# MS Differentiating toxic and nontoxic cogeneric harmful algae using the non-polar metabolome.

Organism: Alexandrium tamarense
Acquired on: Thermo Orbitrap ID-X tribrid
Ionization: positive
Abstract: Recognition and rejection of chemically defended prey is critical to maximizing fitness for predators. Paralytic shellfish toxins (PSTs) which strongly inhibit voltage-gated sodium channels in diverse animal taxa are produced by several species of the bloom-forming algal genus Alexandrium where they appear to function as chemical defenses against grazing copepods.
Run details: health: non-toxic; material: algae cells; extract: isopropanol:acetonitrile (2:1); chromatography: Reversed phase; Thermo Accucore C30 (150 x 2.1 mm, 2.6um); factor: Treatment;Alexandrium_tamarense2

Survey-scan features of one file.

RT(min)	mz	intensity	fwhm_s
6.33	843.632	6.6e5	6
6.33	838.656	6.4e5	4
6.33	644.561	5.0e6	4
6.33	838.677	4.4e6	4
6.33	908.755	4.3e6	4
6.33	922.771	2.8e6	4
6.33	940.723	1.8e6	2
6.33	866.708	1.2e6	5
6.33	906.718	1.1e6	6
6.33	649.517	9.6e5	4
6.33	919.663	8.1e5	6
6.34	836.640	1.0e6	4
6.34	590.551	9.3e5	4
6.34	790.598	7.4e5	4
6.34	968.755	7.1e5	5
6.35	660.556	2.6e6	6
6.35	1008.786	2.2e6	4
6.35	900.729	2.0e6	4
6.35	1010.802	1.9e6	4
6.35	1024.817	1.1e6	4
6.36	938.708	2.6e6	5
6.36	1022.802	1.4e6	5
6.36	748.628	9.6e5	6
6.37	1048.818	7.4e5	5
6.37	977.763	6.4e5	4
6.38	1034.802	1.2e6	6
6.38	842.687	8.7e5	5
6.39	747.625	2.1e6	6
6.39	964.724	1.5e6	8
6.39	948.708	8.6e5	4
6.39	894.682	8.4e5	13
6.39	976.760	6.4e5	5
6.40	672.593	2.6e6	5
6.40	906.661	2.1e6	4
6.40	883.585	1.1e6	4
6.40	1254.866	8.3e5	4
6.40	1023.748	6.7e5	14
6.41	866.630	1.8e6	3
6.41	967.579	1.2e6	3
6.41	820.607	6.5e5	4
